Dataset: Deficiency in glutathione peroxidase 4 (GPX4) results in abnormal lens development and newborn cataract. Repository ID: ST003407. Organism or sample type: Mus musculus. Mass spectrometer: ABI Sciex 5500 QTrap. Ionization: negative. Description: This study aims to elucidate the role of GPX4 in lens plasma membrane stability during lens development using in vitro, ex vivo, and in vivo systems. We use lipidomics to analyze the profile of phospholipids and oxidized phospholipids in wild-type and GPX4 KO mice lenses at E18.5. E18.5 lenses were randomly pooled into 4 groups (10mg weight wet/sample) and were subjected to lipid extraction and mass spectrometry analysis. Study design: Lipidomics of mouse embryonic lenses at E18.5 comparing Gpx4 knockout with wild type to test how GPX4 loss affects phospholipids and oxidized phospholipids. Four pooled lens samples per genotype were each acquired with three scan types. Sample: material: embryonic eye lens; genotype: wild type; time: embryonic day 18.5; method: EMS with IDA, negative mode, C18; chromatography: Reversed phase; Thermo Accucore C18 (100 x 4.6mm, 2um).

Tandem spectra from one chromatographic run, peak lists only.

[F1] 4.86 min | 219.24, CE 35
218.97 (2), 198.35 (6), 178.28 (2), 173.45 (3), 172.46 (100), 171.39 (15), 157.24 (1), 156.47 (8), 155.37 (2), 154.25 (7)

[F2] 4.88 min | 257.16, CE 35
257.21 (4), 238.37 (43), 236.51 (37), 236.02 (3), 216.28 (54), 212.61 (8), 210.28 (38), 208.41 (29), 197.20 (24), 196.36 (89), 182.28 (8), 172.37 (9), 171.65 (8), 171.02 (4), 166.37 (22), 160.15 (3), 154.27 (100), 152.50 (21), 148.32 (9), 136.53 (9), 132.25 (10), 102.26 (9)

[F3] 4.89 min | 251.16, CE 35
232.32 (18), 230.48 (100), 222.43 (14), 214.84 (22), 210.30 (77), 207.21 (3), 206.26 (42), 202.44 (8), 190.85 (33), 186.93 (16), 183.00 (18), 182.35 (19), 180.29 (12), 178.13 (12), 152.30 (5), 146.49 (6), 138.29 (6), 114.48 (9)

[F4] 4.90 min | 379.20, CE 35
360.57 (25), 358.41 (89), 339.58 (12), 338.39 (100), 334.54 (7), 330.49 (12), 318.48 (84), 310.69 (9), 310.30 (11), 300.41 (9), 298.34 (29), 294.47 (9), 290.43 (18), 278.34 (11), 274.29 (14), 254.40 (11), 234.36 (22), 230.53 (17), 210.48 (11), 196.47 (7), 180.52 (8), 162.46 (8)

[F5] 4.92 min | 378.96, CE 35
360.66 (30), 358.47 (93), 338.46 (97), 334.48 (9), 332.59 (34), 330.45 (10), 318.50 (100), 314.40 (25), 310.46 (15), 298.32 (37), 294.48 (13), 290.26 (15), 278.29 (11), 274.46 (15), 258.20 (10), 254.37 (39), 250.55 (13), 233.53 (10), 230.48 (10), 228.81 (12), 206.74 (14), 204.61 (10)

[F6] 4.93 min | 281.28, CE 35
281.30 (34), 261.86 (13), 261.19 (22), 260.48 (100), 240.37 (87), 235.94 (10), 235.22 (8), 234.26 (53), 232.47 (33), 220.78 (24), 220.31 (20), 216.49 (28), 214.33 (8), 200.46 (27), 196.54 (20), 194.50 (8), 192.68 (17), 182.30 (14), 172.49 (19), 170.16 (18), 152.70 (13), 148.16 (8)

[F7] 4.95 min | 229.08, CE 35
229.35 (22), 211.23 (4), 210.56 (22), 208.32 (100), 189.12 (3), 188.40 (83), 184.32 (29), 182.77 (9), 182.25 (9), 180.23 (13), 168.62 (26), 167.83 (6), 166.48 (54), 160.49 (24), 144.48 (30), 142.33 (21), 138.38 (12), 124.31 (10), 112.15 (3), 110.39 (10)

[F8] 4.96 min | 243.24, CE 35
224.52 (14), 222.31 (100), 203.07 (11), 202.26 (22), 198.30 (35), 196.48 (14), 194.35 (38), 182.04 (17), 181.43 (33), 180.59 (44), 178.95 (32), 178.40 (24), 170.43 (13), 158.25 (11), 154.42 (24), 154.02 (28), 138.36 (13), 136.20 (13), 134.14 (25), 130.31 (12), 128.23 (17), 116.10 (16)

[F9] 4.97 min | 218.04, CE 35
171.45 (100), 156.31 (3), 155.32 (19), 109.32 (3)

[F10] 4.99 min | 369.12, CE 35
350.48 (18), 348.47 (100), 340.35 (16), 330.40 (10), 328.51 (80), 324.47 (10), 322.35 (16), 310.36 (16), 308.41 (39), 306.65 (13), 304.39 (18), 284.68 (13), 284.37 (11), 264.22 (23), 262.20 (10), 244.34 (31), 224.43 (14), 204.27 (11), 202.44 (8), 190.33 (15), 178.29 (10), 130.31 (23)

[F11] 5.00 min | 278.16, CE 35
277.89 (100), 259.69 (30), 259.25 (14), 257.19 (100), 249.42 (9), 237.38 (32), 236.90 (23), 235.39 (18), 233.13 (7), 232.02 (32), 221.01 (48), 218.16 (20), 214.47 (16), 206.55 (7), 193.37 (95), 181.11 (18), 169.11 (18), 123.45 (7), 122.29 (39)

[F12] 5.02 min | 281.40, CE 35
281.56 (40), 261.29 (24), 260.49 (100), 240.36 (30), 236.45 (26), 235.23 (8), 220.36 (72), 216.60 (16), 202.25 (7), 200.39 (16), 198.23 (18), 197.30 (25), 196.56 (41), 194.34 (23), 192.56 (24), 191.28 (19), 176.39 (12), 172.26 (9), 164.16 (9), 162.96 (16), 162.12 (12), 156.46 (9)

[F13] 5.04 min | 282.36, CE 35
282.40 (100), 264.31 (4), 262.92 (3), 262.27 (10), 254.30 (4), 242.35 (13), 241.09 (3), 238.51 (6), 234.26 (4), 222.18 (15), 218.43 (6), 217.41 (4), 216.39 (15), 214.31 (8), 198.45 (4), 194.20 (7), 180.30 (7), 178.30 (5), 158.49 (3), 132.36 (4), 130.42 (5), 108.45 (5)

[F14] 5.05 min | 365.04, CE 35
344.40 (100), 325.20 (11), 324.40 (47), 320.50 (9), 318.57 (48), 316.38 (33), 304.42 (58), 300.25 (30), 298.27 (9), 296.50 (29), 292.20 (35), 284.36 (31), 276.30 (20), 242.16 (8), 240.36 (14), 220.32 (25), 218.47 (7), 200.29 (13), 198.24 (11), 194.24 (10), 164.47 (10), 160.45 (7)

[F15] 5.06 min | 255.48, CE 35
255.68 (62), 210.39 (50), 187.50 (12), 182.40 (56), 181.35 (19), 174.09 (19), 170.22 (25), 167.22 (25), 164.70 (100), 157.82 (25), 140.19 (50), 118.21 (38)

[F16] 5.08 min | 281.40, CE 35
281.48 (97), 262.66 (19), 260.36 (100), 241.34 (17), 236.20 (23), 235.32 (33), 232.36 (20), 220.35 (84), 218.40 (19), 214.17 (11), 210.43 (17), 204.52 (20), 200.22 (16), 196.81 (78), 195.25 (25), 194.46 (25), 192.21 (5), 191.51 (23), 188.97 (5), 176.75 (55), 156.19 (44), 128.22 (22)

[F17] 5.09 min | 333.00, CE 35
314.39 (12), 312.44 (100), 304.24 (15), 292.41 (16), 288.43 (14), 272.45 (19), 268.35 (13), 266.28 (11), 264.33 (8), 252.45 (12), 248.29 (33), 244.33 (18), 236.23 (15), 228.39 (57), 220.45 (12), 218.36 (20), 210.36 (14), 208.45 (51), 196.83 (11), 188.38 (29), 180.31 (12), 112.03 (7)

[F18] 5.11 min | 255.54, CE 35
255.29 (100), 237.34 (9), 234.97 (4), 216.33 (5), 215.34 (12), 214.20 (8), 211.43 (12), 206.42 (10), 196.56 (5), 186.24 (8), 182.25 (5), 171.24 (4), 170.40 (11), 166.26 (5), 157.51 (3), 155.15 (3), 152.18 (5), 151.39 (4), 150.13 (18), 147.37 (7), 142.24 (9), 128.21 (3)

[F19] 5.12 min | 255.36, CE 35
255.61 (61), 255.05 (73), 237.15 (12), 235.27 (11), 234.56 (17), 214.24 (100), 210.44 (47), 206.26 (44), 190.63 (16), 186.43 (9), 184.66 (19), 174.30 (28), 170.99 (28), 170.26 (70), 166.16 (12), 164.54 (44), 157.22 (8), 152.34 (91), 150.24 (37), 146.40 (25), 142.24 (16), 120.60 (14)

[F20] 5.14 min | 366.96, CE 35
346.42 (7), 326.39 (10), 307.29 (2), 306.42 (5), 304.53 (1), 302.57 (2), 298.49 (100), 294.51 (2), 286.45 (1), 282.45 (4), 230.52 (1), 222.18 (2), 214.45 (2), 198.45 (2), 150.43 (1)

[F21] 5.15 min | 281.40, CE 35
260.39 (56), 252.44 (28), 242.60 (54), 240.26 (82), 233.28 (36), 221.76 (16), 220.13 (84), 216.43 (60), 212.49 (48), 200.43 (46), 197.26 (40), 196.32 (92), 193.24 (28), 176.24 (42), 170.22 (34), 166.63 (32), 164.38 (36), 162.51 (30), 159.13 (12), 156.27 (20), 148.42 (100), 136.33 (40)

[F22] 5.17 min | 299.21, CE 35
299.61 (100), 239.43 (10), 238.50 (16), 196.29 (12)

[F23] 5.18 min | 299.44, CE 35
239.80 (12), 238.40 (100), 196.53 (60), 154.13 (39)

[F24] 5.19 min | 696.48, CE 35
696.67 (49), 676.70 (78), 636.70 (33), 576.62 (33), 532.56 (33), 492.50 (69), 490.48 (42), 452.32 (58), 442.32 (39), 428.47 (38), 426.33 (75), 422.28 (33), 418.43 (38), 416.43 (47), 396.51 (69), 394.58 (54), 392.29 (39), 380.67 (51), 377.70 (40), 376.46 (100), 318.60 (56), 298.76 (64)

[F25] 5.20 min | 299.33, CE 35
299.68 (100), 196.32 (47), 154.26 (67)

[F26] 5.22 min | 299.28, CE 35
251.07 (2), 238.36 (100), 197.04 (3), 196.31 (96)

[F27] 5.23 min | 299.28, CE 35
299.64 (100), 196.36 (55)

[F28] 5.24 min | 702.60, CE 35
702.77 (100), 684.61 (39), 682.57 (61), 662.75 (46), 602.73 (25), 562.55 (32), 558.58 (37), 534.41 (24), 518.45 (35), 498.16 (43), 496.61 (24), 494.43 (25), 434.42 (53), 409.32 (24), 406.53 (23), 402.49 (30), 374.47 (23), 340.56 (34), 336.30 (26), 334.43 (30), 315.96 (24), 298.23 (23)

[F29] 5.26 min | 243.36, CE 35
243.46 (41), 225.07 (11), 222.33 (47), 213.45 (23), 202.80 (6), 202.20 (30), 198.36 (6), 194.26 (9), 182.39 (100), 181.41 (91), 180.56 (47), 175.50 (6), 172.77 (14), 170.43 (23), 156.01 (12), 154.22 (6), 152.22 (19), 138.26 (25), 116.23 (9)

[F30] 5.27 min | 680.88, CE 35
680.63 (100), 660.74 (46), 640.64 (42), 620.73 (32), 600.80 (22), 580.48 (36), 556.48 (27), 540.47 (31), 516.41 (25), 514.49 (26), 476.50 (53), 468.47 (23), 456.45 (39), 448.34 (26), 446.46 (30), 432.32 (22), 416.43 (36), 414.39 (26), 400.23 (21), 378.43 (20), 368.40 (23), 332.39 (26)

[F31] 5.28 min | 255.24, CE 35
235.26 (5), 234.36 (100), 214.52 (47), 210.46 (15), 208.48 (21), 206.06 (4), 194.55 (64), 191.20 (14), 190.50 (31), 174.49 (14), 171.13 (46), 170.38 (83), 166.56 (37), 162.24 (20), 152.26 (68), 150.31 (34), 148.45 (19), 142.21 (31), 128.16 (7), 126.36 (17)

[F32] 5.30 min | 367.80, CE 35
349.22 (3), 347.30 (10), 327.90 (1), 327.36 (5), 321.26 (5), 319.35 (2), 313.68 (6), 305.19 (2), 303.40 (3), 299.74 (9), 298.23 (2), 285.58 (1), 279.64 (1), 277.74 (2), 232.13 (3), 199.17 (2), 194.79 (10), 194.27 (3), 172.56 (15), 171.45 (9), 155.25 (2), 130.31 (100)

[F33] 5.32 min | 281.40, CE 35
281.47 (100), 261.36 (24), 260.45 (89), 240.46 (52), 237.51 (23), 235.24 (21), 232.34 (23), 220.60 (80), 220.17 (24), 217.34 (19), 216.38 (18), 214.01 (12), 196.97 (14), 194.39 (20), 192.45 (27), 180.27 (20), 176.27 (39), 173.15 (17), 157.32 (16), 156.04 (15), 148.13 (25), 136.24 (16)

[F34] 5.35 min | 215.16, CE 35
194.54 (11), 156.38 (100), 155.30 (35), 154.18 (26), 116.24 (8)

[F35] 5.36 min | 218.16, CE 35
171.42 (100), 156.07 (2), 155.31 (27), 109.60 (2)

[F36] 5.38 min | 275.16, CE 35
275.30 (11), 254.44 (100), 234.29 (39), 232.39 (51), 230.28 (23), 226.15 (7), 214.33 (32), 212.34 (7), 210.30 (12), 206.31 (10), 190.19 (12), 186.44 (23), 180.58 (11), 177.00 (10), 170.35 (24), 168.38 (9), 162.20 (8), 150.16 (7), 148.68 (10), 142.25 (17), 140.26 (8), 120.24 (12)

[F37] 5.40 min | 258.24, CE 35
258.48 (26), 239.42 (4), 237.34 (17), 229.27 (11), 217.49 (17), 213.40 (13), 211.54 (26), 209.63 (11), 199.02 (6), 197.38 (100), 196.08 (3), 193.39 (20), 186.54 (6), 180.12 (5), 173.42 (12), 171.68 (4), 170.21 (2), 169.16 (4), 155.45 (50), 154.33 (56), 153.35 (7), 145.20 (7)

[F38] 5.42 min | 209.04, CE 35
190.47 (14), 188.30 (49), 180.29 (70), 172.42 (81), 168.36 (15), 164.22 (23), 162.44 (25), 160.95 (10), 156.42 (11), 154.28 (6), 150.29 (33), 148.18 (13), 144.50 (100), 142.35 (75), 140.31 (15), 124.40 (19), 104.13 (37)

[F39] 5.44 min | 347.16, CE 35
326.41 (100), 306.52 (82), 302.45 (23), 300.69 (20), 298.51 (17), 286.45 (19), 274.34 (12), 266.30 (19), 262.25 (23), 246.20 (11), 242.75 (20), 238.37 (7), 226.49 (7), 224.49 (10), 222.35 (17), 198.56 (18), 194.49 (7), 174.20 (10), 166.56 (6), 148.14 (7), 146.29 (12), 130.30 (6)

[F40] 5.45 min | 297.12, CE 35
278.57 (20), 276.58 (37), 276.22 (11), 257.23 (9), 256.39 (71), 255.96 (4), 252.46 (20), 248.32 (14), 236.40 (25), 232.45 (100), 228.50 (16), 226.81 (9), 215.95 (8), 208.31 (21), 192.54 (15), 192.24 (9), 184.38 (17), 172.11 (24), 164.38 (19), 162.22 (20), 112.44 (15)

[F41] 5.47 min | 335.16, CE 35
316.38 (40), 314.43 (100), 306.42 (11), 294.47 (12), 274.35 (36), 254.43 (10), 253.69 (8), 250.30 (3), 244.80 (7), 234.89 (7), 234.23 (9), 230.41 (23), 222.02 (3), 220.50 (8), 210.65 (24), 208.37 (13), 206.36 (13), 204.35 (16), 186.68 (17), 182.28 (23), 166.24 (11), 154.15 (4)

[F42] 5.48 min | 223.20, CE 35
203.35 (8), 202.25 (75), 195.31 (6), 194.49 (10), 182.39 (100), 178.45 (21), 166.21 (6), 162.36 (6), 160.33 (4), 158.46 (37), 156.16 (14), 154.27 (17), 152.38 (4), 150.17 (4), 140.30 (9), 136.30 (5), 135.48 (8), 134.09 (5), 132.15 (3), 120.34 (10), 116.30 (27)

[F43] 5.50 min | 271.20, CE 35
252.20 (21), 250.98 (3), 243.14 (4), 232.62 (22), 230.34 (100), 226.45 (49), 224.56 (59), 222.41 (20), 214.10 (5), 210.26 (34), 206.41 (50), 204.53 (47), 202.30 (41), 190.31 (20), 186.32 (97), 182.44 (47), 180.84 (7), 174.18 (4), 166.34 (48), 164.49 (26), 162.36 (30), 142.21 (65)

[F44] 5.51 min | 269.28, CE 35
248.40 (100), 240.40 (17), 230.26 (12), 228.32 (75), 225.26 (12), 224.25 (6), 222.73 (11), 220.18 (5), 208.31 (32), 204.45 (25), 200.34 (13), 198.60 (13), 188.89 (22), 188.41 (19), 184.43 (41), 183.00 (21), 182.53 (32), 164.22 (38), 160.46 (12), 156.10 (8), 136.42 (12), 116.32 (16)

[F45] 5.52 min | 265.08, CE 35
265.30 (7), 246.46 (20), 245.76 (6), 244.32 (100), 236.44 (6), 224.27 (23), 220.57 (13), 216.39 (26), 204.45 (34), 196.34 (14), 184.16 (2), 180.32 (9), 178.45 (28), 176.37 (17), 162.45 (10), 160.98 (3), 154.22 (7), 130.35 (6), 119.88 (3), 112.36 (10), 109.21 (20)

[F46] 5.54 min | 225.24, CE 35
225.54 (9), 205.44 (18), 204.34 (100), 197.42 (8), 184.32 (34), 180.41 (12), 176.41 (14), 164.49 (6), 158.42 (7), 156.02 (17), 155.38 (12), 148.35 (5), 140.22 (8), 138.36 (12), 136.28 (8), 110.46 (13)

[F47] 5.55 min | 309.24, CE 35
290.39 (10), 288.53 (24), 268.21 (26), 264.60 (13), 262.16 (7), 260.48 (10), 252.94 (7), 248.51 (21), 248.00 (4), 240.25 (36), 226.18 (7), 224.46 (32), 208.40 (41), 204.87 (13), 204.46 (100), 200.29 (17), 184.24 (10), 180.22 (7), 176.35 (15), 164.27 (12), 135.50 (10), 132.26 (20)

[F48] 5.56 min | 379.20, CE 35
359.55 (9), 358.35 (77), 339.86 (7), 338.40 (51), 336.36 (11), 334.56 (7), 332.60 (12), 330.24 (10), 318.36 (100), 315.65 (6), 314.69 (21), 310.54 (7), 298.27 (57), 290.48 (7), 278.28 (9), 270.98 (6), 270.45 (8), 254.21 (7), 251.18 (6), 247.08 (19), 220.51 (7), 190.80 (14)

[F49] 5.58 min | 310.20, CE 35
310.41 (53), 292.01 (63), 289.31 (73), 274.10 (60), 273.33 (19), 269.69 (73), 265.48 (45), 261.29 (40), 252.68 (29), 250.41 (28), 245.70 (46), 241.13 (45), 239.33 (26), 225.49 (54), 213.52 (89), 205.46 (98), 185.52 (79), 181.43 (53), 171.40 (51), 137.09 (23), 136.25 (100), 135.37 (29)

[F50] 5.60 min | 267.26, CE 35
267.10 (19), 248.45 (11), 246.38 (99), 226.43 (100), 222.53 (23), 216.29 (27), 206.20 (59), 204.38 (14), 199.21 (30), 198.28 (43), 186.18 (10), 182.26 (33), 178.33 (78), 176.16 (7), 164.36 (13), 162.33 (79), 160.36 (9), 154.28 (13), 130.25 (10), 118.38 (8)

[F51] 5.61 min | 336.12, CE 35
318.06 (2), 317.41 (10), 315.53 (10), 289.32 (4), 275.42 (7), 267.42 (2), 255.82 (2), 230.71 (2), 227.35 (2), 187.44 (4), 183.43 (2), 162.32 (47), 135.72 (2), 134.01 (2), 118.24 (100)

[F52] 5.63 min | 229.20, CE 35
208.42 (70), 200.23 (24), 188.34 (100), 184.25 (24), 182.25 (55), 180.61 (64), 180.10 (42), 168.36 (21), 167.10 (5), 166.20 (14), 164.29 (19), 162.24 (15), 160.12 (39), 144.23 (29), 142.30 (26), 141.13 (12), 140.21 (24), 128.54 (9), 124.21 (21), 115.90 (8), 112.25 (28)

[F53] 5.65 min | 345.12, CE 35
326.28 (3), 324.47 (31), 316.50 (9), 304.40 (53), 300.36 (16), 298.57 (63), 284.27 (7), 280.07 (3), 276.46 (6), 264.02 (3), 260.35 (4), 256.33 (5), 240.09 (8), 238.41 (100), 220.29 (12), 216.38 (6), 196.38 (39), 180.72 (5), 172.37 (10), 171.50 (44), 155.49 (11), 154.23 (4)

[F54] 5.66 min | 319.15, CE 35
301.38 (13), 300.41 (22), 299.77 (21), 298.32 (100), 290.64 (18), 278.46 (26), 274.47 (10), 258.35 (31), 256.25 (8), 254.40 (35), 238.55 (36), 234.39 (22), 232.42 (10), 216.49 (14), 215.16 (13), 214.32 (63), 210.22 (9), 208.21 (17), 194.48 (35), 168.60 (14), 144.42 (21), 132.48 (12)

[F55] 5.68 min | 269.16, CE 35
250.36 (23), 248.30 (100), 229.03 (19), 228.56 (66), 227.97 (6), 224.05 (10), 220.47 (24), 208.32 (44), 204.53 (26), 198.26 (8), 188.19 (11), 184.44 (73), 182.03 (34), 180.31 (11), 178.58 (18), 166.44 (39), 164.35 (53), 162.57 (10), 160.20 (34), 154.46 (10), 116.25 (58), 104.49 (15)

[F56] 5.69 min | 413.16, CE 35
394.45 (38), 392.38 (100), 372.36 (80), 366.51 (20), 364.43 (13), 352.48 (84), 344.35 (18), 334.92 (18), 332.32 (42), 328.44 (15), 326.59 (51), 324.33 (21), 312.39 (51), 308.46 (26), 306.46 (27), 304.09 (22), 288.48 (35), 274.51 (12), 264.43 (14), 254.24 (16), 240.43 (30), 126.60 (12)

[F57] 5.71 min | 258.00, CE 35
239.51 (37), 237.46 (47), 229.44 (11), 217.32 (17), 213.50 (28), 211.48 (54), 198.25 (8), 197.38 (100), 196.38 (53), 195.27 (10), 189.42 (29), 187.28 (15), 184.17 (15), 173.19 (12), 168.20 (5), 159.18 (2), 157.24 (12), 156.09 (8), 155.29 (31), 154.29 (58), 150.98 (5)

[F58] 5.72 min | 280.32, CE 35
280.40 (100), 260.49 (29), 252.41 (12), 240.45 (19), 239.12 (10), 234.19 (29), 233.28 (11), 232.13 (14), 220.53 (10), 219.58 (5), 216.35 (12), 199.48 (9), 193.39 (4)

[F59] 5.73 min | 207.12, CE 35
188.35 (8), 186.91 (12), 186.26 (41), 178.98 (3), 178.23 (19), 166.44 (39), 162.26 (100), 158.23 (15), 147.12 (15), 142.31 (39), 139.83 (3), 138.32 (13), 134.49 (20), 118.36 (39), 102.07 (3)

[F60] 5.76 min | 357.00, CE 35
338.53 (9), 336.44 (77), 328.49 (13), 316.45 (100), 313.19 (4), 312.58 (10), 310.38 (6), 296.41 (9), 292.35 (32), 288.39 (8), 276.55 (9), 274.32 (20), 272.43 (8), 268.46 (8), 252.25 (9), 248.24 (7), 232.34 (15), 214.27 (4), 204.32 (8), 198.67 (15), 188.53 (11), 120.41 (18)
